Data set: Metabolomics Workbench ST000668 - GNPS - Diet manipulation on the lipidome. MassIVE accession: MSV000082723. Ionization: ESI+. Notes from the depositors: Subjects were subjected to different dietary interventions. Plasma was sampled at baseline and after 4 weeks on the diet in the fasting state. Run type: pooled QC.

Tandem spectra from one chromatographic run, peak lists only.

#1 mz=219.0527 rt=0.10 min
trace, 0-10% at m/z 203.1428.
minor, 10-30% at m/z 54.9890	59.0651	134.9878	134.9976	159.0353	177.0058.
major, 30-70% at m/z 56.9665	71.9531	116.9872	195.0172	195.0545.
dominant, 70-100% at m/z 98.9764	177.0441.

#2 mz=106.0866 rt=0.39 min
trace, 0-10% at m/z 64.0170.
minor, 10-30% at m/z 68.0552.
major, 30-70% at m/z 88.0686.
dominant, 70-100% at m/z 70.0617.

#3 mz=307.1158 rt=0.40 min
major, 30-70% at m/z 136.0712.
dominant, 70-100% at m/z 172.0939	307.1165.

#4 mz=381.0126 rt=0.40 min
trace, 0-10% at m/z 128.0680	136.0215	194.1119.
minor, 10-30% at m/z 136.0719	217.0812	225.1086	299.0107	307.1453.
major, 30-70% at m/z 135.0012.
dominant, 70-100% at m/z 172.0935	307.1151.

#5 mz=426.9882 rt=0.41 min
trace, 0-10% at m/z 172.0695	198.9892	306.8560	307.2121	381.0928	381.1217	381.1810.
minor, 10-30% at m/z 136.0724	246.9250	299.0096	426.9858.
major, 30-70% at m/z 262.9813.
dominant, 70-100% at m/z 135.0027	172.0929	307.1147	344.9832.

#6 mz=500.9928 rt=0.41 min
trace, 0-10% at m/z 136.0709	172.9843	186.0816	186.9941	217.0850	307.1573	418.9808	500.9966.
minor, 10-30% at m/z 135.0028	268.9962	299.0080	426.9879.
major, 30-70% at m/z 172.0932	307.1149.
dominant, 70-100% at m/z 262.9807	344.9834.

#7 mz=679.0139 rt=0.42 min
trace, 0-10% at m/z 172.0929	186.9944	268.9991	299.0121	307.2213	350.9992	426.9889	433.0072	500.9907	509.2046	515.0044	679.0157.
minor, 10-30% at m/z 307.1160	508.9880.
dominant, 70-100% at m/z 262.9810	344.9854.

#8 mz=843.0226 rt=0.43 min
trace, 0-10% at m/z 186.9957	187.0015	381.2140	433.0090	509.2362.
minor, 10-30% at m/z 268.9979	307.1157	426.9887	508.9932	515.0074	679.0175.
major, 30-70% at m/z 262.9806.
dominant, 70-100% at m/z 344.9854.

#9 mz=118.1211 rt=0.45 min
minor, 10-30% at m/z 59.0787	86.1137.
major, 30-70% at m/z 86.0973.
dominant, 70-100% at m/z 58.0674	118.1225.

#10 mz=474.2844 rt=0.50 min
trace, 0-10% at m/z 88.0764.
minor, 10-30% at m/z 387.1799.
major, 30-70% at m/z 432.2347	474.2832.
dominant, 70-100% at m/z 88.1133	445.2306.

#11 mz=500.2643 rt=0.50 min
trace, 0-10% at m/z 105.0706	121.0642	267.1226	483.3525	500.2631.
minor, 10-30% at m/z 474.2446.
major, 30-70% at m/z 387.1790	432.2356.
dominant, 70-100% at m/z 445.2315	474.2844.

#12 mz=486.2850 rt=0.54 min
trace, 0-10% at m/z 119.0842	387.1848	406.2086.
minor, 10-30% at m/z 100.1137	135.0797	281.1381.
major, 30-70% at m/z 389.1863	415.2099	486.2844.
dominant, 70-100% at m/z 425.1358	460.2673.

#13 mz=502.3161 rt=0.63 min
minor, 10-30% at m/z 415.2098.
major, 30-70% at m/z 88.1128	409.1617.
dominant, 70-100% at m/z 473.2621	502.3140.

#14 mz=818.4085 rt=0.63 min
trace, 0-10% at m/z 135.0795	281.1383.
minor, 10-30% at m/z 119.0847	387.1778	404.2053	409.1598	818.4061.
major, 30-70% at m/z 432.2363	473.2636.
dominant, 70-100% at m/z 415.2101	502.3141.

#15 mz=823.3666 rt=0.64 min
trace, 0-10% at m/z 281.1377	404.2045.
minor, 10-30% at m/z 387.1786	409.1610	473.2643	502.3136	818.4066	823.3633.
major, 30-70% at m/z 415.2104	432.2372.
dominant, 70-100% at m/z 437.1924.

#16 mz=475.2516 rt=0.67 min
trace, 0-10% at m/z 119.0847	281.1392	397.1960	416.2157.
minor, 10-30% at m/z 59.0628	387.1773.
major, 30-70% at m/z 432.2374	453.1656.
dominant, 70-100% at m/z 415.2107.

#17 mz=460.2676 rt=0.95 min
trace, 0-10% at m/z 129.0523	133.0677	267.1192	295.1205.
minor, 10-30% at m/z 281.1392	387.1844	432.2267	432.2406.
major, 30-70% at m/z 119.0846	135.0802	212.2357	415.2117	460.2648.
dominant, 70-100% at m/z 274.2729.

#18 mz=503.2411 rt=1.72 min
trace, 0-10% at m/z 133.0658	249.1118	420.9712.
major, 30-70% at m/z 119.0855.
dominant, 70-100% at m/z 503.2422.

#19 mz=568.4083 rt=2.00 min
trace, 0-10% at m/z 492.3441	568.4070.
minor, 10-30% at m/z 184.0734	473.2621	532.3364.
dominant, 70-100% at m/z 510.3554.

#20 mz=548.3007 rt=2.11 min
trace, 0-10% at m/z 125.0004	327.2893	489.2370	531.2714.
minor, 10-30% at m/z 492.3436.
major, 30-70% at m/z 184.0738.
dominant, 70-100% at m/z 510.3542.

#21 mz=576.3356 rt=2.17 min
trace, 0-10% at m/z 119.0858	184.0733	492.3440	568.4055.
minor, 10-30% at m/z 531.2727	576.3289.
dominant, 70-100% at m/z 510.3531.

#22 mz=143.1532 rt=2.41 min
trace, 0-10% at m/z 60.0465	84.0801	125.1105.
minor, 10-30% at m/z 59.0628.
dominant, 70-100% at m/z 143.1536.

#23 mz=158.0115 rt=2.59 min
trace, 0-10% at m/z 98.9735.
minor, 10-30% at m/z 54.9911	56.9699	67.0588.
dominant, 70-100% at m/z 140.0683.

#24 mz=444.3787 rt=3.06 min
trace, 0-10% at m/z 328.2174	427.3025.
minor, 10-30% at m/z 399.2508.
dominant, 70-100% at m/z 59.0627	444.3781.

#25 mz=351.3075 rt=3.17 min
trace, 0-10% at m/z 233.0371	251.0429	277.2716	327.1904	327.2108	333.3011.
minor, 10-30% at m/z 327.0764.
major, 30-70% at m/z 327.2890.
dominant, 70-100% at m/z 351.3070.

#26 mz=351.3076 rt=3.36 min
trace, 0-10% at m/z 128.9513	137.0225	153.0690	215.1835	227.0845	233.0407	250.9970	277.2707	327.1974	327.2320.
minor, 10-30% at m/z 327.0774.
major, 30-70% at m/z 327.2900.
dominant, 70-100% at m/z 351.3072.

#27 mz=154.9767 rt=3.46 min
trace, 0-10% at m/z 113.9497	131.9722.
minor, 10-30% at m/z 54.9385	54.9504	69.9657	71.9428	131.9596.
major, 30-70% at m/z 149.9709.
dominant, 70-100% at m/z 149.0246.

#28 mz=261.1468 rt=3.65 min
minor, 10-30% at m/z 139.9994	159.0521	176.0259	177.0399	195.0527	196.0257.
major, 30-70% at m/z 98.9772	196.0553.
dominant, 70-100% at m/z 158.0106	178.0465	195.0153	201.0579.

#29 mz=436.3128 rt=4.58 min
trace, 0-10% at m/z 191.0676	279.1580	321.3160	362.3279	425.4422.
minor, 10-30% at m/z 167.0327	394.2980.
major, 30-70% at m/z 338.3413	391.2837.
dominant, 70-100% at m/z 149.0230.

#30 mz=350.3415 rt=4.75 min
trace, 0-10% at m/z 57.0708	121.0281	177.0041	191.0643	205.0886	209.0759	219.0853	219.1026	237.0229	237.0634	237.1021.
minor, 10-30% at m/z 195.0206	195.0550.
major, 30-70% at m/z 149.0219	177.0399	219.0565	279.0940.
dominant, 70-100% at m/z 350.3419.

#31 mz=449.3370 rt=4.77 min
trace, 0-10% at m/z 191.0706	209.0802	279.0898	419.3278.
minor, 10-30% at m/z 167.0335	279.1575	449.3325.
major, 30-70% at m/z 149.0229	350.3410	391.2837	436.3407.
dominant, 70-100% at m/z 59.0628.

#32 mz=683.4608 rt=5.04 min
trace, 0-10% at m/z 191.0662	200.0527	205.0814	235.0423	237.0285	237.1307	261.1076	279.1521	413.2643.
minor, 10-30% at m/z 59.0619	177.0054	177.0426	195.0537	209.0765	219.0883	237.0997.
major, 30-70% at m/z 149.0227	195.0159	219.0553	237.0640.
dominant, 70-100% at m/z 279.0942	683.4592.

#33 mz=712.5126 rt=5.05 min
trace, 0-10% at m/z 88.1130	149.0226	177.0111	177.0405	195.0169	195.0520	237.1015	260.0749.
minor, 10-30% at m/z 219.0575	219.0869	237.0617.
major, 30-70% at m/z 279.0917	712.5139.
dominant, 70-100% at m/z 683.4558.

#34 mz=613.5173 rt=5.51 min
trace, 0-10% at m/z 133.1003	203.1790	381.2943.
minor, 10-30% at m/z 327.2873.
major, 30-70% at m/z 504.4359.
dominant, 70-100% at m/z 613.5154.

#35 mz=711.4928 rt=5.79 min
trace, 0-10% at m/z 59.0627	413.3241	533.3801	547.3594.
major, 30-70% at m/z 670.4642	711.4904.
dominant, 70-100% at m/z 653.4366.

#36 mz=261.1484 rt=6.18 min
minor, 10-30% at m/z 140.0009	159.0123	176.0196	177.0246	177.0434	178.0458	200.0568	219.0667.
major, 30-70% at m/z 98.9775	195.0181	238.0650.
dominant, 70-100% at m/z 158.0132	196.0207.

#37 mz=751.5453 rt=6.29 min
trace, 0-10% at m/z 751.5450.
major, 30-70% at m/z 184.0732	717.5875.
dominant, 70-100% at m/z 579.5331.

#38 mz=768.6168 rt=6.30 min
trace, 0-10% at m/z 327.2895	581.1046.
minor, 10-30% at m/z 751.5467.
dominant, 70-100% at m/z 579.5321.

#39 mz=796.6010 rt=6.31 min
trace, 0-10% at m/z 195.0018	262.0492	779.5616.
major, 30-70% at m/z 580.5332.
dominant, 70-100% at m/z 579.5321	773.5258.

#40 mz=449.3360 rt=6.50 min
trace, 0-10% at m/z 191.0694	209.0793	301.1411.
minor, 10-30% at m/z 167.0349	279.1609	449.3354.
major, 30-70% at m/z 149.0231	391.2833	436.3426.
dominant, 70-100% at m/z 59.0629	413.2648.
